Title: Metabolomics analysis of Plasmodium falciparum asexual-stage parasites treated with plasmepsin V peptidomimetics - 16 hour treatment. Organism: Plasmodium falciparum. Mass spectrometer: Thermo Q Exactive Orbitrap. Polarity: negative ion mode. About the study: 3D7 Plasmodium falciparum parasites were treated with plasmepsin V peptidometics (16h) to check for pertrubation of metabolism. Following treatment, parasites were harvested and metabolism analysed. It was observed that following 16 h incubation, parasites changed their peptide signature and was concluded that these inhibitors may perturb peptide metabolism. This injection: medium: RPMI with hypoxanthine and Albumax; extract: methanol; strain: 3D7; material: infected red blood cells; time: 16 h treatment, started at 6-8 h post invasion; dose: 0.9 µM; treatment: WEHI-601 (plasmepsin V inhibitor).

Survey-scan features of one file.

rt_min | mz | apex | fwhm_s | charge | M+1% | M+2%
22.09 | 264.952 | 3.4e5 | 150 | - | - | -
22.50 | 90.971 | 3.0e5 | 47 | - | - | -
22.66 | 145.098 | 3.4e5 | 18 | 1 | 7 | -
23.41 | 90.971 | 3.1e5 | 38 | - | - | -
24.07 | 229.062 | 3.0e5 | 28 | - | - | -
24.08 | 173.105 | 2.5e6 | 25 | 1 | 7 | -
26.46 | 90.971 | 4.4e5 | 186 | - | - | -
27.21 | 156.943 | 5.9e5 | 85 | 1 | 1 | -
27.30 | 222.915 | 5.1e5 | 19 | - | - | -
27.30 | 328.879 | 3.3e5 | 16 | 1 | 4 | -
27.35 | 100.986 | 1.1e6 | 7 | - | - | -
27.37 | 291.895 | 3.0e5 | 12 | - | - | -
27.40 | 100.986 | 1.3e6 | 7 | - | - | -
27.50 | 293.176 | 9.6e5 | 25 | 1 | 19 | 2
27.54 | 100.986 | 1.2e6 | 4 | - | - | -
27.57 | 94.981 | 5.7e5 | 7 | - | - | -
27.67 | 347.886 | 3.9e5 | 11 | - | - | -
27.67 | 367.882 | 3.0e5 | 10 | - | - | -
27.68 | 612.798 | 3.4e5 | 21 | - | - | -
27.70 | 277.145 | 8.9e5 | 10 | 1 | 18 | -
27.71 | 207.139 | 5.2e5 | 20 | 1 | 15 | -
27.73 | 288.157 | 5.8e5 | 18 | 1 | 16 | -
27.74 | 94.981 | 1.3e6 | 10 | - | - | -
27.82 | 94.981 | 1.2e6 | 19 | - | - | -
27.84 | 166.054 | 1.5e6 | 101 | - | - | -
27.85 | 224.166 | 4.5e5 | 41 | - | - | -
27.88 | 182.010 | 3.8e5 | 33 | - | - | -
27.90 | 235.170 | 4.1e5 | 26 | - | - | -
27.91 | 138.020 | 3.4e5 | 26 | - | - | -
27.91 | 381.203 | 2.9e5 | 34 | - | - | -
27.93 | 261.137 | 4.3e5 | 37 | - | - | -
27.96 | 487.306 | 3.4e6 | 40 | 1 | 26 | 30
28.02 | 339.200 | 1.4e6 | 32 | 1 | 25 | -
28.02 | 495.293 | 6.0e5 | 39 | - | - | -
28.11 | 451.278 | 3.0e5 | 24 | - | - | -
28.13 | 557.294 | 4.6e5 | 36 | - | - | -
28.14 | 451.329 | 6.1e7 | 34 | 1 | 27 | 4
28.14 | 225.161 | 4.7e7 | 38 | 1 | 12 | 1
28.14 | 513.329 | 3.8e7 | 33 | 1 | 47 | 11
28.14 | 739.499 | 2.3e7 | 27 | 1 | 45 | 11
28.14 | 677.499 | 2.2e7 | 26 | 1 | 41 | 11
28.14 | 311.169 | 3.8e6 | 29 | 1 | 23 | -
28.14 | 473.311 | 3.3e6 | 35 | 1 | 30 | 6
28.14 | 325.185 | 3.0e6 | 32 | 1 | 23 | -
28.14 | 761.482 | 2.1e6 | 28 | 1 | 38 | -
28.14 | 699.481 | 1.6e6 | 28 | 1 | 41 | -
28.14 | 535.312 | 1.3e6 | 34 | 1 | 31 | -
28.14 | 297.153 | 1.3e6 | 27 | - | - | -
28.14 | 255.233 | 7.9e5 | 37 | 1 | 19 | -
28.14 | 763.506 | 7.0e5 | 25 | - | - | -
28.14 | 783.464 | 5.0e5 | 27 | - | - | -
28.14 | 777.523 | 4.5e5 | 29 | 1 | 47 | -
28.14 | 490.306 | 3.8e5 | 36 | - | - | -
28.14 | 199.170 | 3.6e5 | 42 | - | - | -
28.14 | 579.277 | 3.2e5 | 33 | 1 | 37 | -
28.16 | 213.186 | 6.3e5 | 24 | 1 | 8 | -
28.17 | 248.080 | 7.5e5 | 11 | 2 | 26 | -
28.17 | 243.197 | 4.3e5 | 25 | - | - | -
28.19 | 845.465 | 3.0e5 | 28 | - | - | -
28.20 | 391.285 | 8.5e5 | 21 | 1 | 30 | -
28.20 | 250.145 | 3.3e5 | 33 | - | - | -
28.23 | 227.202 | 3.2e5 | 25 | - | - | -
28.30 | 114.936 | 6.8e5 | 32 | - | - | -
28.30 | 116.935 | 4.0e5 | 29 | - | - | -
28.54 | 213.115 | 6.0e5 | 21 | - | - | -
28.56 | 100.986 | 2.9e6 | 61 | - | - | -
28.76 | 100.986 | 2.9e6 | 11 | - | - | -
28.85 | 303.037 | 3.1e5 | 26 | - | - | -
28.92 | 258.052 | 4.9e5 | 25 | 1 | 15 | -
28.95 | 100.986 | 3.1e6 | 10 | - | - | -
29.16 | 100.986 | 3.3e6 | 13 | - | - | -
29.44 | 100.986 | 3.4e6 | 21 | - | - | -
29.70 | 109.004 | 4.2e5 | 127 | - | - | -
30.22 | 100.986 | 4.2e6 | 47 | - | - | -
30.58 | 109.004 | 4.7e5 | 66 | - | - | -
30.91 | 100.986 | 4.4e6 | 35 | - | - | -
31.15 | 100.986 | 4.6e6 | 15 | - | - | -
31.41 | 100.986 | 4.9e6 | 19 | - | - | -
31.65 | 109.004 | 4.6e5 | 49 | - | - | -
31.68 | 100.986 | 5.0e6 | 15 | - | - | -
31.83 | 109.004 | 4.0e5 | 4 | - | - | -
